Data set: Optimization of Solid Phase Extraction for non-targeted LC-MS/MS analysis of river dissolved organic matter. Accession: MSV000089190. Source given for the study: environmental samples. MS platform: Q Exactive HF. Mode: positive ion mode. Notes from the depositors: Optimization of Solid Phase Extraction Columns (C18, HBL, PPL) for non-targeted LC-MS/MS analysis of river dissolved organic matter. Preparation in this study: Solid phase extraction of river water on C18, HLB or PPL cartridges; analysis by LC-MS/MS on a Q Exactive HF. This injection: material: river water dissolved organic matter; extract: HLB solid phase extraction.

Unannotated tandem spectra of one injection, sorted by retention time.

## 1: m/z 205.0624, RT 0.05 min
{"mz": [205.0623, 55.0185, 187.0518, 111.0208, 149.0359, 159.0569, 133.0414, 105.0105, 167.0556, 121.0419], "intensity": [100, 66, 56, 8, 6, 6, 4, 2, 2, 2]}

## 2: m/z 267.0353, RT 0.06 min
{"mz": [91.0579, 73.0474, 229.0012, 252.9835, 267.0347, 265.0187, 227.0230, 251.0044, 219.8786, 247.0121, 225.0424, 211.0270, 75.0270, 248.9876, 250.9718, 192.9836, 114.0739, 61.0115, 93.0380, 223.0274, 253.9536, 240.9460], "intensity": [100, 98, 41, 27, 20, 17, 11, 9, 8, 7, 6, 5, 4, 4, 4, 3, 3, 3, 3, 2, 2, 2]}

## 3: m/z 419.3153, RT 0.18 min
{"mz": [71.0861, 149.0233, 57.0705, 85.1017], "intensity": [100, 95, 54, 48]}

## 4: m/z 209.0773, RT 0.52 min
{"mz": [186.0611, 158.0661, 176.0769, 204.0717, 84.9602, 168.0506, 140.0555, 191.0463, 209.0777, 92.9499, 56.9654], "intensity": [100, 50, 33, 22, 11, 6, 6, 6, 5, 5, 2]}

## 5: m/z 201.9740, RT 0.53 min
{"mz": [84.9602, 191.9896, 163.9947, 184.0282, 102.9706, 85.9636, 87.9562, 135.9996, 86.9563, 201.9744, 86.9645, 173.9793, 174.0437, 154.0106, 117.9895, 190.9894, 156.0332, 120.9810, 56.9656, 88.9531], "intensity": [100, 47, 13, 13, 12, 11, 9, 7, 7, 5, 4, 4, 4, 3, 3, 3, 2, 2, 2, 2]}

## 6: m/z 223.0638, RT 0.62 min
{"mz": [223.0650, 84.9600, 205.0623, 91.0576, 209.0112, 207.0330, 73.0475, 55.0187, 184.9276, 162.0787, 205.0985, 93.0545, 178.0859, 124.0760], "intensity": [100, 93, 73, 71, 45, 41, 38, 36, 33, 32, 27, 25, 25, 23]}

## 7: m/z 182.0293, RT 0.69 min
{"mz": [159.0131, 130.9820, 144.9975, 116.9664, 156.9975, 80.9456, 175.0079, 131.9534, 98.9559, 136.0757, 164.1074, 182.0284, 168.0136], "intensity": [100, 19, 15, 15, 8, 6, 4, 3, 3, 2, 2, 2, 2]}

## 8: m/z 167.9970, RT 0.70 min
{"mz": [84.9602, 144.9976, 130.9819, 102.9708, 158.0129, 116.9664, 140.0027, 120.9808, 150.0550, 150.0912, 142.9819, 158.0660, 126.0660, 126.0557, 112.9718, 56.9655, 86.0604, 153.9983], "intensity": [100, 90, 56, 12, 8, 7, 5, 4, 4, 4, 3, 3, 3, 3, 3, 3, 2, 2]}

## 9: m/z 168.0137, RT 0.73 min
{"mz": [144.9975, 130.9819, 84.9602, 116.9665, 102.9704, 168.0130, 153.9972, 163.0195, 158.0119, 112.9713, 150.0546, 142.9813, 140.0022], "intensity": [100, 67, 36, 8, 5, 4, 4, 3, 3, 3, 3, 3, 2]}

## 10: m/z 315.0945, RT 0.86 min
{"mz": [122.0714, 315.0939, 123.0796, 253.1105, 81.0456, 309.9162], "intensity": [100, 37, 12, 7, 6, 4]}

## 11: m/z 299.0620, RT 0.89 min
{"mz": [299.0620, 283.0299, 220.2061, 281.0534, 80.9293, 121.8512], "intensity": [100, 22, 20, 9, 6, 6]}

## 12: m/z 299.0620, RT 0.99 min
{"mz": [299.0616, 283.0290, 88.0762, 66.9274, 196.9127, 205.1953, 82.9014], "intensity": [100, 17, 6, 6, 6, 6, 6]}
